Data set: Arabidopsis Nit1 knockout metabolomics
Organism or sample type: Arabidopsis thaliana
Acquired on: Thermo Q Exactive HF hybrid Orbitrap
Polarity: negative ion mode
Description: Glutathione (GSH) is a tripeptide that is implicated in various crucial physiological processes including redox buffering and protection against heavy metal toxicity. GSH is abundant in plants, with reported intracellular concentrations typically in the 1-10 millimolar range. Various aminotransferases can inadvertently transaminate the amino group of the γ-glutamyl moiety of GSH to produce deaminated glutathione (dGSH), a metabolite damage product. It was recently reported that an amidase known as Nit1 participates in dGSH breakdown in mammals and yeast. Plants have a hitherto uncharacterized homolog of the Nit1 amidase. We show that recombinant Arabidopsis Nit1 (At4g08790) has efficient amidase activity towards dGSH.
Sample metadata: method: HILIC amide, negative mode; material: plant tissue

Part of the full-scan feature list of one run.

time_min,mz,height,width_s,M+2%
0.55,116.927,8.4e5,5,-
0.56,128.958,2.4e5,3,-
0.58,116.927,9.0e5,4,-
0.61,115.920,8.2e5,23,-
0.61,132.867,4.0e5,5,-
0.61,146.965,1.0e6,4,-
0.61,101.933,2.8e5,13,-
0.61,128.958,2.6e5,4,-
0.62,91.002,1.7e6,10,-
0.65,100.932,2.7e6,10,-
0.65,255.822,1.3e6,51,-
0.65,257.819,1.2e6,52,-
0.65,146.965,1.2e6,2,-
0.65,116.927,1.0e6,4,-
0.65,146.938,4.8e5,5,-
0.65,132.867,4.5e5,5,-
0.65,259.816,4.4e5,51,-
0.65,101.933,3.3e5,25,-
0.65,164.835,3.1e5,25,-
0.65,119.946,6.7e5,6,-
0.65,133.013,2.6e5,5,-
0.67,92.927,3.1e5,21,-
0.68,144.922,8.4e5,18,1
0.70,146.965,1.2e6,4,-
0.70,116.927,9.1e5,2,-
0.70,146.938,4.5e5,4,-
0.70,162.939,3.8e5,48,-
0.70,128.958,2.8e5,10,-
0.70,135.920,2.4e5,28,-
0.73,165.020,5.3e5,2,-
0.73,237.017,3.1e5,2,-
0.74,141.020,1.6e6,2,-
0.74,132.867,4.0e5,1,-
0.74,239.032,3.0e5,3,-
0.75,118.004,1.3e6,3,-
0.75,90.008,1.2e6,2,-
0.75,161.010,1.1e6,3,-
0.76,146.965,1.0e6,5,-
0.76,109.998,9.9e5,2,-
0.76,116.024,5.4e5,3,-
0.76,222.042,2.4e5,3,-
0.77,91.002,1.7e6,6,-
0.77,91.012,2.4e5,2,-
0.78,108.985,4.8e5,2,-
0.78,144.019,3.8e5,3,-
0.79,305.943,1.0e6,3,23
0.79,98.948,7.3e5,2,-
0.79,119.946,5.5e5,4,-
0.79,117.020,3.0e5,2,-
0.79,121.003,2.7e5,2,-
0.79,100.945,2.6e5,2,-
0.80,118.015,4.8e5,1,-
0.80,489.278,3.7e5,2,-
0.80,148.952,3.0e5,2,-
0.81,132.019,1.9e6,2,1
0.82,163.947,3.8e6,2,8
0.82,112.998,5.5e5,2,-
0.82,83.990,3.6e5,2,-
0.82,101.023,2.4e5,5,-
0.83,94.003,1.3e6,3,-
0.83,111.985,2.8e5,2,-
0.83,132.867,3.6e5,2,-
0.84,195.920,1.3e6,2,-
0.84,168.020,3.6e5,3,-
0.84,133.013,2.6e5,9,-
0.84,146.035,2.4e5,2,-
0.85,144.922,7.3e5,4,-
0.85,98.955,5.2e5,2,-
0.86,165.040,4.6e5,2,4
0.86,132.867,4.2e5,4,-
0.86,221.905,2.5e5,2,-
0.87,115.920,6.9e5,5,-
0.88,313.079,5.6e5,2,-
0.89,146.965,9.3e5,6,-
0.89,239.060,6.9e5,3,-
0.89,128.958,3.0e5,5,-
0.89,347.007,3.0e5,2,-
0.89,89.023,2.6e5,12,-
0.89,101.023,2.4e5,4,-
0.90,275.950,5.6e5,2,-
0.91,115.920,6.8e5,8,-
0.91,109.998,2.9e5,2,-
0.92,227.892,5.5e5,3,-
0.92,233.155,2.9e5,2,-
0.92,261.934,2.5e5,2,-
0.93,65.013,3.8e6,2,-
0.93,458.103,7.3e5,2,-
0.94,116.024,1.1e6,3,-
0.94,118.040,1.1e6,2,-
0.94,156.056,2.8e5,3,-
0.94,147.030,2.4e5,3,-
0.94,130.040,2.1e6,2,-
0.94,144.056,6.6e5,3,-
0.94,142.040,4.5e5,3,-
0.94,140.024,4.1e5,3,-
0.94,209.949,2.5e5,3,-
0.95,164.046,2.0e6,2,-
0.95,239.060,1.2e6,2,-
0.95,353.910,9.5e5,2,-
0.95,132.867,6.1e5,9,-
0.95,119.946,3.9e5,6,-
0.95,223.028,2.9e5,2,-
0.95,153.868,2.8e5,35,-
0.95,355.906,2.6e5,2,-
0.95,239.129,2.5e5,2,-
0.95,92.927,2.5e5,6,-
0.96,121.040,2.7e6,2,-
0.96,100.932,2.4e6,14,-
0.96,107.024,1.5e6,2,-
0.96,160.841,9.2e5,13,-
0.96,231.932,8.5e5,61,-
0.96,116.927,7.5e5,7,-
0.96,226.996,3.4e5,8,38
0.96,128.958,3.2e5,9,-
0.96,126.904,2.4e5,2,-
0.97,417.062,1.3e6,2,-
0.97,183.102,7.1e5,2,-
0.97,474.080,4.5e5,2,-
0.98,250.054,2.8e5,2,-
0.98,187.051,8.7e5,2,-
0.98,169.040,6.6e5,2,-
0.98,132.056,3.5e5,3,-
0.98,108.019,3.4e5,2,-
0.98,134.035,2.9e5,1,-
0.99,66.008,1.9e6,2,-
0.99,88.969,1.5e6,2,-
0.99,120.056,5.2e5,2,-
0.99,185.017,4.7e5,2,-
0.99,321.211,4.6e5,2,-
1.00,152.028,1.8e6,2,-
1.00,267.124,6.3e5,2,-
1.00,116.024,6.0e5,2,-
1.00,211.097,4.9e5,2,-
1.00,307.195,4.9e5,2,-
1.01,162.041,1.2e6,2,-
1.01,134.035,1.0e6,3,-
1.01,239.092,6.5e5,2,-
1.01,151.112,6.3e5,2,-
1.01,148.051,5.0e5,2,-
1.01,211.024,4.5e5,2,-
1.01,325.184,4.0e5,5,-
1.01,218.082,2.9e5,2,-
1.01,146.035,2.9e5,2,-
1.01,303.081,2.8e5,2,-
1.01,293.179,3.1e6,2,-
1.01,195.102,6.9e5,2,-
1.01,335.953,6.3e5,2,-
1.01,337.206,6.0e5,2,-
1.01,112.984,5.2e5,4,-
1.01,204.066,5.1e5,2,-
1.01,284.042,3.0e5,2,-
1.01,289.065,2.9e5,2,-
1.02,197.807,1.8e6,57,-
1.02,195.810,1.5e6,56,-
1.02,199.804,8.8e5,54,-
1.02,138.019,7.8e5,2,-
1.02,273.004,6.9e5,2,-
1.02,323.190,4.0e5,2,-
1.02,270.027,3.4e5,2,-
1.02,268.943,3.3e5,2,-
1.02,101.023,2.7e5,8,-
1.02,285.933,2.6e5,2,-
1.03,95.024,2.0e6,2,-
1.03,122.035,2.0e6,2,-
1.03,109.040,1.9e6,3,-
1.03,279.164,1.5e6,2,4
1.03,106.040,1.4e6,2,-
1.03,115.920,5.3e5,2,-
1.03,92.024,4.8e5,2,-
1.03,134.894,3.2e5,4,-
1.03,120.019,3.1e5,3,-
1.03,69.008,2.8e5,2,-
1.03,399.108,2.5e5,2,-
1.04,309.174,1.3e6,2,42
1.04,98.024,8.7e5,2,-
1.04,112.936,6.2e5,1,-
1.04,220.814,4.7e5,1,-
1.04,194.013,3.1e5,1,-
1.04,79.956,2.5e5,1,-
1.05,264.830,1.3e6,1,-
1.05,100.933,1.0e6,3,-
1.05,84.985,6.3e5,1,-
1.05,111.928,5.3e5,2,-
1.05,257.093,3.9e5,3,-
1.05,178.880,2.5e6,5,40
1.05,158.924,1.3e6,3,-
1.05,353.013,8.2e5,2,18
1.05,381.232,2.6e5,2,-
1.06,199.881,3.8e6,3,-
1.06,121.028,2.2e6,3,-
1.06,138.940,9.5e5,2,-
1.06,231.856,6.8e5,3,16
1.06,158.900,6.6e5,3,-
1.06,285.841,5.1e5,2,-
1.06,200.881,4.9e5,3,-
1.06,154.914,4.6e5,2,-
1.06,227.865,3.6e5,3,-
1.06,155.906,3.2e5,2,-
1.06,160.920,2.5e5,2,-
1.07,142.952,2.9e5,3,-
1.07,201.876,2.7e5,3,-
1.08,162.981,1.1e6,2,-
1.08,118.991,8.5e5,2,-
1.08,307.922,2.6e6,3,22
1.08,264.830,1.4e6,2,-
1.08,206.854,9.9e5,4,-
1.08,266.827,6.0e5,2,-
1.08,353.201,5.0e5,2,-
1.09,61.987,3.2e6,3,-
1.09,241.823,7.7e5,2,-
1.09,243.820,4.9e5,2,-
1.09,208.851,3.4e5,4,-
1.09,301.835,3.1e5,2,-
1.10,339.265,3.0e6,3,-
1.10,107.024,1.5e6,3,-
1.10,299.034,1.3e6,3,3
1.10,116.927,7.9e5,8,-
1.10,183.848,7.2e5,3,-
1.10,185.845,5.0e5,3,-
1.10,218.817,4.6e5,3,-
1.10,278.829,4.3e5,3,-
1.10,220.814,4.2e5,3,-
1.10,176.874,3.1e5,2,-
1.10,280.826,2.8e5,3,-
1.11,100.932,2.6e6,4,-
1.11,387.052,2.5e6,2,12
1.11,402.261,9.8e5,2,-
1.11,160.841,9.0e5,2,-
1.11,325.184,7.9e5,2,-
1.11,144.922,7.5e5,7,-
1.11,375.242,7.2e5,2,-
1.11,115.920,6.6e5,8,-
1.11,98.024,4.7e5,3,-
1.11,255.054,4.3e5,2,-
1.11,133.013,3.5e5,20,-
1.11,226.996,3.2e5,4,-
1.11,101.933,3.0e5,8,-
1.11,187.941,2.6e5,4,-
1.11,166.050,2.4e5,3,-
1.12,255.822,9.0e5,4,-
1.12,101.023,8.9e5,3,-
1.12,162.838,8.6e5,4,32
1.12,257.819,8.5e5,4,-
1.12,155.873,4.2e5,6,-
1.12,259.816,3.1e5,4,-
1.12,213.015,2.7e5,2,-
1.12,158.978,2.4e5,2,-
1.13,213.040,3.8e5,2,-
1.13,397.227,2.7e5,2,-
1.13,106.040,4.3e5,2,-
1.13,139.039,3.4e5,2,-
1.13,92.024,3.2e5,2,-
1.13,120.056,2.8e5,2,-
1.14,271.228,3.0e5,2,-
1.14,205.035,2.9e5,2,-
1.15,72.992,1.1e6,1,-
1.15,174.015,2.5e5,2,-
1.16,84.008,3.9e6,2,-
1.16,200.020,3.1e6,3,-
1.16,99.008,1.3e6,3,-
1.16,195.810,1.2e6,7,-
1.16,115.003,1.0e6,2,-
1.16,259.003,8.7e5,3,-
1.16,162.902,8.2e5,2,-
1.16,164.899,5.5e5,2,-
1.16,145.013,5.3e5,3,-
1.16,89.023,5.1e5,4,-
1.16,100.003,4.9e5,2,-
1.16,154.998,4.7e5,3,-
1.16,119.946,3.7e5,6,-
1.16,187.006,3.1e5,3,-
1.16,103.002,2.9e5,3,-
1.17,199.804,7.1e5,7,-
1.17,258.044,6.5e5,3,-
1.17,185.081,2.6e5,3,-
1.17,138.019,2.1e6,3,-
1.18,208.969,2.3e6,2,-
1.18,121.028,4.0e5,3,-
1.18,129.055,3.2e5,3,-
1.19,100.932,2.2e6,5,-
1.19,197.807,1.5e6,7,-
1.19,108.019,1.4e6,2,-
1.19,255.822,7.3e5,3,-
1.19,257.819,6.9e5,3,-
1.19,419.067,5.3e5,2,-
1.19,187.860,5.1e5,3,-
1.19,186.040,4.4e5,2,-
1.19,189.857,3.1e5,3,-
1.19,259.816,2.5e5,3,-
1.20,370.070,5.2e5,1,-
1.20,151.039,3.1e5,2,-
1.20,107.024,3.1e5,3,-
1.21,270.208,8.0e5,2,-
1.22,327.932,1.2e6,3,-
1.22,334.094,6.6e5,2,-
1.22,226.830,3.2e6,2,-
1.22,380.714,3.2e6,2,-
1.22,276.799,3.1e6,2,-
1.22,327.907,1.8e6,2,-
1.22,337.740,1.1e6,2,-
1.22,292.773,1.0e6,2,-
1.22,438.650,9.6e5,2,-
1.22,531.629,7.1e5,2,-
1.22,227.830,4.4e5,2,-
1.22,434.654,4.1e5,2,-
1.22,253.810,3.9e5,3,-
1.22,255.833,3.5e5,2,-
1.22,472.845,3.3e5,2,-
1.22,313.838,2.9e5,2,-
1.22,371.872,2.5e5,2,-
1.22,296.953,2.5e5,2,-
1.23,316.739,2.2e6,4,-
1.23,563.554,1.7e6,2,-
1.23,254.916,1.3e6,2,-
1.23,318.737,9.0e5,4,-
1.23,198.004,8.2e5,2,-
1.23,349.206,7.6e5,2,-
1.23,471.618,7.5e5,2,-
1.23,245.804,6.1e5,2,-
1.23,318.932,4.0e5,2,-
1.23,440.645,3.2e5,2,-
1.23,473.615,2.6e5,2,-
1.23,383.969,2.6e5,2,-
1.24,344.713,1.4e6,3,-
1.24,144.922,6.9e5,8,-
1.24,346.711,4.6e5,3,-
1.24,379.682,4.4e5,3,-
1.24,139.003,4.2e5,3,-
1.24,196.976,4.2e5,1,-
1.24,213.963,3.1e5,2,-
1.24,439.694,2.7e5,3,-
1.24,371.732,2.6e5,1,-
1.25,293.070,9.2e5,2,-
1.25,252.778,7.0e5,2,-
1.25,167.038,6.5e5,1,-
1.25,171.065,4.2e5,2,-
1.25,279.797,3.6e5,3,-
1.25,229.144,3.4e5,3,-
1.25,347.758,3.3e5,3,-
1.25,256.192,2.8e5,2,-
1.25,240.996,7.0e5,1,-
1.25,251.096,4.1e5,1,-
1.25,287.747,3.6e5,3,-
1.25,289.744,3.4e5,4,-
1.26,226.978,3.1e6,2,-
1.26,215.019,1.8e6,2,-
1.26,177.040,7.8e5,2,-
1.26,261.025,7.6e5,2,-
1.26,134.894,3.2e5,4,-
1.26,314.013,3.2e5,2,-
1.26,353.088,3.1e5,2,-
1.27,495.076,1.5e6,2,-
1.27,185.035,1.4e6,2,-
1.27,291.091,5.7e5,2,-
1.27,115.039,4.6e5,2,-
1.27,187.024,4.2e5,3,-
1.27,96.008,2.8e5,2,-
1.27,289.020,2.5e5,2,-
1.28,91.002,2.0e6,25,-
1.28,508.995,6.8e5,2,-
1.28,127.039,6.2e5,3,-
1.28,278.153,4.7e5,2,-
1.28,819.528,3.0e5,2,-
1.28,381.083,3.6e6,2,-
1.28,129.018,3.2e6,2,-
1.28,236.005,2.8e6,2,2
1.28,417.060,2.8e6,2,27
1.28,300.922,2.0e6,2,-
1.28,210.982,1.9e6,2,-
1.28,444.079,1.4e6,2,-
1.28,173.008,1.3e6,2,-
1.28,99.008,1.0e6,2,-
1.28,169.013,8.7e5,2,-
1.28,111.008,7.1e5,3,-
1.28,169.050,5.3e5,3,-
1.28,85.028,4.3e5,2,-
1.28,427.088,3.9e5,2,-
1.28,198.040,3.9e5,2,-
1.28,224.803,3.6e5,7,-
1.28,60.544,3.4e5,2,-
1.28,165.022,3.2e5,2,-
1.28,281.143,3.1e5,2,-
1.28,71.012,2.9e5,2,-
1.29,100.932,1.9e6,6,-
1.29,151.039,1.5e6,2,-
1.29,791.497,1.4e6,2,21
1.29,221.045,1.1e6,2,-
1.29,177.999,7.2e5,2,-
1.29,215.129,7.0e5,2,-
1.29,395.062,4.4e5,2,-
1.29,781.468,3.2e5,2,36
1.29,124.039,3.0e5,2,-
1.29,275.041,2.4e5,2,-
1.30,101.023,1.8e6,3,-
1.30,122.035,9.1e5,2,-
1.30,229.035,6.1e5,2,-
1.30,265.012,3.1e5,2,-
1.31,180.015,1.3e6,2,-
1.31,282.066,7.5e5,2,-
1.31,154.998,7.1e5,2,-
